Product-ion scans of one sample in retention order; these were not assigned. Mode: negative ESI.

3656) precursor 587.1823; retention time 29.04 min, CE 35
207.1620/32
249.0272/96
268.1473/5
292.8425/100
337.1741/2
343.1655/5
351.1354/3
369.4265/3
379.0684/3
460.3875/7
462.9394/4
496.9072/3
543.1212/2
545.5413/2

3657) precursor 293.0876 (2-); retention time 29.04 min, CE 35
127.0309/4
128.0513/9
131.1352/2
155.9942/5
164.0021/15
184.0938/14
207.3117/7
213.1580/4
231.2644/3
233.0876/15
249.0399/36
251.2242/7
256.8287/13
275.1943/100
276.0237/3

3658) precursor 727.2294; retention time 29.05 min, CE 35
301.1895/2
433.1679/100
709.2148/8

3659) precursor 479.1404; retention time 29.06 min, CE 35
350.9374/3
369.1400/3
395.0489/4
413.3694/4
433.2195/100
435.1794/5
436.1537/3
445.2559/4
461.1276/10

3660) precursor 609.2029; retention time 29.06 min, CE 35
279.2717/25
296.2115/16
301.1963/10
313.1229/21
315.2773/11
317.3635/23
367.3151/92
383.2497/25
401.1445/14
443.8979/12
446.9829/35
463.3694/23
479.5699/13
491.1087/12
517.1048/31
523.4659/22
543.4633/18
564.4625/22
565.1881/100
578.9269/8
581.7892/11
591.2664/46

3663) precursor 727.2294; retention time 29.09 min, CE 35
301.0642/2
433.1719/100
709.2336/5

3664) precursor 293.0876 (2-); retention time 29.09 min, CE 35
128.7575/11
138.2537/100
155.8730/16
164.1718/35
168.9868/15
178.3378/32
184.3000/8
191.0482/8
217.2832/19
219.2993/51
221.0626/27
247.0031/10
249.1043/60
258.0599/19
265.3627/8
272.8280/12
275.1758/89
275.8607/11
278.0956/17

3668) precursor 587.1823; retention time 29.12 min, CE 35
206.9707/23
249.0398/58
289.1762/4
292.8228/100
351.0647/7
411.2299/2
461.2330/2
501.4644/10
539.4586/12
540.3669/3
541.3062/2
543.3260/7
569.2474/10

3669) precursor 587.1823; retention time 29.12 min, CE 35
206.8978/19
248.1541/28
249.0893/87
250.0236/51
292.2128/35
292.8857/62
293.9288/23
314.9897/45
351.1782/100
352.3691/19
437.3533/26
473.3546/39
492.0592/33
498.1185/14
509.5103/26
512.5026/43
527.4686/14
540.3555/19
544.3764/68
552.5631/30
569.2466/60
570.2686/61

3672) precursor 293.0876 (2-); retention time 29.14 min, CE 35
111.9266/4
113.1589/12
115.1297/6
121.1320/14
138.1334/67
143.1062/13
149.0033/7
155.2290/3
163.0470/6
169.1160/8
187.1956/11
191.0780/9
213.2061/5
219.0322/15
221.2274/5
236.2000/15
239.1410/14
247.1476/16
249.2260/86
256.9647/7
275.0651/100
276.5192/12

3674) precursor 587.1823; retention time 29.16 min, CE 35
206.8443/14
207.8568/5
248.9421/100
249.9294/71
292.6963/76
294.1262/14
306.1990/5
307.9773/6
368.2974/7
382.0895/10
388.3755/4
397.3151/4
412.4017/4
425.1087/4
496.4177/16
516.2950/16
542.0483/8
544.0991/39
545.4520/4
562.3169/3
569.7488/5
570.4499/16

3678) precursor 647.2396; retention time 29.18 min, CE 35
248.9422/72
290.2305/24
292.8522/12
311.2250/16
325.6641/7
335.1003/15
353.3576/53
354.1913/100
366.3712/6
383.3153/21
388.2797/12
435.3450/14
439.0690/18
483.0535/8
519.5024/35
535.4190/10
558.3296/14
559.7802/8
560.6414/25
584.3356/14
602.1744/56
604.3676/74

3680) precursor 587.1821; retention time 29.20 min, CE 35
197.1762/6
248.9135/35
250.0060/29
293.9306/58
312.2032/6
351.2284/6
368.3571/9
419.2752/6
422.2598/7
426.1940/8
440.9028/8
481.5385/12
498.3279/6
500.9905/10
502.2443/15
528.4852/8
540.3919/11
542.1691/6
544.2187/100
568.8872/7
569.5237/19
570.3148/29

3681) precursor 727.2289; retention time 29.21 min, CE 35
387.0534/3
405.1458/3
433.1655/100
434.2841/18
623.3369/4
709.2126/22
710.3321/12

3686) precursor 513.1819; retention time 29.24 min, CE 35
171.0796/2
189.0968/20
231.1447/3
261.0952/8
291.1696/29
341.1721/3
351.2477/100
373.1847/17

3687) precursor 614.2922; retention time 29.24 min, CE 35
306.0221/31
351.4101/10
436.0035/25
437.1371/55
438.1274/77
439.2072/18
467.2023/12
482.0610/67
485.3435/47
492.3711/15
493.0970/25
494.2725/40
510.2521/9
511.0699/11
518.1302/10
524.1413/46
527.2096/18
555.9744/20
568.1625/11
570.3121/100
595.5154/11
596.4704/94

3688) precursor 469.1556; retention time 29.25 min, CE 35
144.9782/37
160.9441/3
217.0905/6
247.0545/26
307.0279/100
341.0558/8
423.3542/3
425.1334/4
433.1646/36

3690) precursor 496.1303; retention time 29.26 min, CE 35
158.1418/13
175.1392/32
212.9663/9
291.2403/19
306.8469/13
319.2303/56
333.1423/15
374.9518/38
403.9221/11
408.1554/73
433.2156/54
434.0438/9
449.1458/28
450.4720/55
451.2688/24
452.2337/63
474.1852/54
475.1237/41
477.1975/65
478.1619/100
479.2906/24
480.8874/14

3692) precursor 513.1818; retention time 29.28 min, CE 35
189.0648/21
225.0681/2
231.1828/3
261.1295/6
291.1726/28
341.2255/3
351.1262/100
373.1041/27

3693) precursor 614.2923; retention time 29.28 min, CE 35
261.1578/12
293.1182/7
351.2978/22
373.3022/22
392.1319/20
437.2183/31
438.3136/79
440.0145/9
444.2967/48
444.9881/7
485.2115/15
513.2092/100
526.1367/11
528.3122/29
532.1699/25
540.5625/10
563.2001/7
567.2308/16
568.1112/17
570.3168/45
596.3419/58
597.3326/9

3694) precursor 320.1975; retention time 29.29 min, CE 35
305.2472/100

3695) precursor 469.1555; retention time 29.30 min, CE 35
145.0069/34
216.9983/6
247.0858/26
307.0875/100
341.1148/3
425.3285/3
433.1934/20

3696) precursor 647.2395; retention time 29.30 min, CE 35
220.9081/6
249.0741/14
280.2399/8
281.1031/8
292.8545/24
305.1458/9
351.3888/9
353.2973/100
360.3098/9
411.4683/33
414.1539/11
485.1111/13
486.3240/15
505.9753/8
519.5259/6
527.2422/30
561.3248/18
601.4011/27
603.7072/7
610.3333/6
628.6954/34
629.5337/19

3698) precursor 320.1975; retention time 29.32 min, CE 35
304.2563/19
305.2057/100

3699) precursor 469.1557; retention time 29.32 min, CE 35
144.9876/39
217.0522/7
247.0268/30
307.0930/100
341.2089/8
408.2561/3
425.2407/5
433.1724/19
450.7530/4

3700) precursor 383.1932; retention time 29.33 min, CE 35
179.1560/3
185.0653/4
206.0702/9
207.0845/16
216.8776/6
221.0659/6
241.0016/8
243.0562/49
251.1519/4
287.3481/3
290.1003/5
291.0078/8
297.0403/22
319.2212/10
335.7847/12
337.2234/100
339.0255/14
341.3765/5
344.9908/11
350.6575/8
357.7061/12
365.1683/20

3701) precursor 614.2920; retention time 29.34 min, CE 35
228.0317/16
292.8819/8
360.0909/29
394.9562/8
414.3707/23
429.2989/11
431.3637/10
436.1607/25
482.8259/13
492.8332/10
510.1259/48
513.2144/100
533.4285/12
534.2261/21
554.7225/28
567.9316/17
570.1832/44
584.8058/21
592.0935/27
593.0172/12
596.2543/57
604.4555/16

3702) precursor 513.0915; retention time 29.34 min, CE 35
189.1465/21
225.0741/2
231.0712/4
261.0961/7
291.1166/29
341.2917/3
351.2239/100
373.0730/62
423.3851/2
467.3950/2

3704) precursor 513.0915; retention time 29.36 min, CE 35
189.0664/23
224.9110/4
231.0509/3
261.1051/5
291.0919/34
333.2039/2
341.2484/3
351.1442/100
373.1090/66
423.2901/2
440.3098/3
467.2989/3

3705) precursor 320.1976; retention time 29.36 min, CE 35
305.2524/100

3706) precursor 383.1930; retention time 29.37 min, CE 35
134.0856/11
145.9416/5
185.0007/6
207.1861/24
243.1025/39
251.2282/14
267.3296/10
282.9741/8
293.2487/4
297.2578/15
303.2654/9
319.9645/7
321.3043/7
323.0917/8
337.2758/100
341.3066/13
341.9134/9
345.1208/7
357.7547/7
365.0222/7
365.9297/11
366.7583/21

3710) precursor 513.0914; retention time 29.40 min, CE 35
189.0575/22
225.0483/6
231.1631/3
261.0771/6
291.1832/22
341.2188/3
351.2133/96
373.1232/100
381.2524/2
423.1880/3
440.1614/2
467.3500/4
495.3555/2

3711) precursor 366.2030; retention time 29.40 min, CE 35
159.9710/100
204.0094/45
249.2613/8
320.3902/5
321.1520/5

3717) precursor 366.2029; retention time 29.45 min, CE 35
159.9507/100
203.9947/51
249.1591/8
320.3326/4
321.0950/8
322.0952/4

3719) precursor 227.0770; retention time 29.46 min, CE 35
180.9844/100
210.9521/3

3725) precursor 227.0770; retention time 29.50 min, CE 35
180.9952/100
209.0917/3

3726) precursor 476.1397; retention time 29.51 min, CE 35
160.9877/3
162.0137/2
163.0164/15
179.0654/4
181.0609/58
181.9701/4
206.0098/2
218.1247/6
223.1959/16
254.1836/4
307.2715/2
325.0869/7
343.2206/57
344.2368/13
387.8741/3
430.1173/100
431.2365/11
432.3174/12
446.2756/7
447.8752/3
457.4558/31
458.3940/14

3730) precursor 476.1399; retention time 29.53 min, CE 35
135.1431/4
161.0531/4
163.0000/25
180.9911/95
182.0989/7
223.1257/21
224.0034/6
284.9881/4
298.2058/4
306.1412/4
314.2208/3
325.1582/11
343.1973/100
344.2589/19
355.1603/4
384.2333/4
429.3242/9
430.1023/76
431.2971/16
432.2815/11
457.2949/31
458.2065/22

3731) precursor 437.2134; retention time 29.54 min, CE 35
218.0897/100

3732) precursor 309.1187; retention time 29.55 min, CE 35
88.9629/10
100.9613/48
112.9496/74
118.9775/100
124.9446/12
127.9446/4
128.9183/7
130.9989/12
134.8537/4
142.9243/66
147.1440/52
149.0741/16
160.9845/26
178.9521/43
180.9951/40
225.1371/6
263.0281/24
264.9944/4
266.1407/5
271.1567/24
273.1771/9
291.2588/12

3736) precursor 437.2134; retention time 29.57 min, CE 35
218.1609/100
393.3052/2
419.2077/2

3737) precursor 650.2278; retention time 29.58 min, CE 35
218.0920/24
429.9532/3
431.1715/100

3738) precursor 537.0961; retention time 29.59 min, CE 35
198.0547/4
254.1306/14
319.9764/6
323.0346/5
341.1748/21
354.9460/4
373.2107/24
375.1929/4
384.1594/7
396.1915/15
407.1208/26
434.2651/4
436.0903/8
441.1738/4
453.1359/43
462.1563/13
471.2739/100
475.2684/6
485.2211/16
491.1651/4
503.2651/85
519.1398/84

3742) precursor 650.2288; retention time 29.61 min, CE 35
218.1024/17
431.2429/100

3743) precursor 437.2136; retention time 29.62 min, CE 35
218.1876/100

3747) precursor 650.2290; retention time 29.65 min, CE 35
218.0845/18
431.1802/100

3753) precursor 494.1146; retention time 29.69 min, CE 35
274.1091/4
286.1736/2
332.1575/2
356.0940/2
431.2566/100
447.0044/7
449.2788/3
450.1660/4
475.0366/3
476.2173/5

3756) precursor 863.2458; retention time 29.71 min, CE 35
431.2444/100

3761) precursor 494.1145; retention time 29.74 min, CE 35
285.0474/3
321.0366/3
373.2541/2
431.2416/100
446.9332/10
448.2349/5
458.3549/3
475.3461/6
476.1579/2

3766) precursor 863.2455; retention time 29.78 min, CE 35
431.1588/100
432.2640/61
569.1276/2
578.3393/4
666.4428/3
723.7989/2
798.5897/4

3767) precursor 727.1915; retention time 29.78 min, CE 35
303.0975/4
321.1215/5
387.1328/8
405.0933/5
432.2714/4
623.0868/8
709.1551/100

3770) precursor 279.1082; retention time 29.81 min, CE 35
88.9315/5
100.9483/9
112.8884/8
117.0279/100
118.9544/4
142.9517/3
159.0846/7
160.9816/2
178.9747/10

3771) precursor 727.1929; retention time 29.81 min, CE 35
321.1729/6
387.0961/8
405.0897/4
623.2993/13
696.4582/3
709.2045/100

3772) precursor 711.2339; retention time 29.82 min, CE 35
279.2026/100
431.2319/56
491.4160/2
582.3085/2
633.1610/2
667.3896/2

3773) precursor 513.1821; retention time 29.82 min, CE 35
171.0652/3
189.0973/38
225.0001/6
231.1602/4
241.1300/2
260.9742/8
291.1052/35
333.3091/9
341.2245/17
351.2211/100
373.0759/78
374.0931/11
467.5060/2
475.2133/2
494.6590/2
495.4118/9

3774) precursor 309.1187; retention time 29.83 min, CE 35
88.9346/25
100.9311/65
112.9288/98
119.0037/100
124.9635/9
128.8994/10
130.9344/35
142.9770/73
147.1397/25
149.0487/15
160.9382/31
179.0869/36
181.0839/10
216.9349/6
225.1890/7
237.0478/5
253.1028/4
263.1115/7
265.0776/12
271.0027/33
272.9140/6
291.0658/7

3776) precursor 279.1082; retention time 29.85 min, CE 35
88.9473/4
100.9903/6
113.0110/8
116.9280/100
118.8390/6
143.0260/3
159.0776/5
161.0557/4
179.0385/6

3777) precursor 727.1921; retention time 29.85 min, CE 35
303.1288/4
321.1410/5
387.0534/6
405.0125/4
563.2283/3
623.2574/9
709.2695/100

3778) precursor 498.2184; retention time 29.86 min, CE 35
159.9544/17
218.1975/10
279.1540/100
414.2763/2
454.1385/3
480.3467/2

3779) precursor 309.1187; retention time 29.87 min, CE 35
100.9268/64
112.9806/100
118.8979/94
125.0630/10
128.9956/5
130.9951/34
143.0300/55
147.0366/46
148.8391/13
160.9827/22
178.9584/27
181.0703/16
207.0827/3
225.1867/7
237.0800/6
245.1082/5
262.9505/19
264.9929/11
269.1130/3
271.1558/30
273.1198/5
291.0677/9

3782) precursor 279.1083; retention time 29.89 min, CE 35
88.9394/7
100.9508/9
112.9567/10
116.9484/100
130.9728/2
142.9770/6
159.0359/6
160.9861/2
178.9821/9

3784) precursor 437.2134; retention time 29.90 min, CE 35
146.1053/3
218.0472/100
219.1526/66
242.2972/3
272.0231/2
345.0609/3

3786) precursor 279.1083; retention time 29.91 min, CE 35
117.1595/12
118.0013/10
119.1458/8
120.9865/3
137.0414/2
161.0334/2
191.2469/4
218.0890/100
235.1047/4
237.0421/2
261.1715/6
263.0676/7

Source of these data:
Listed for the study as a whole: Petroselinum crispum, blank sample
Mass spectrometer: LTQ-FT (Thermo Fisher Scientific)
Sample: organism: Petroselinum crispum; tissue: root; treatment: cultivation shelf grown
Dataset: LC-MS analysis of parsley
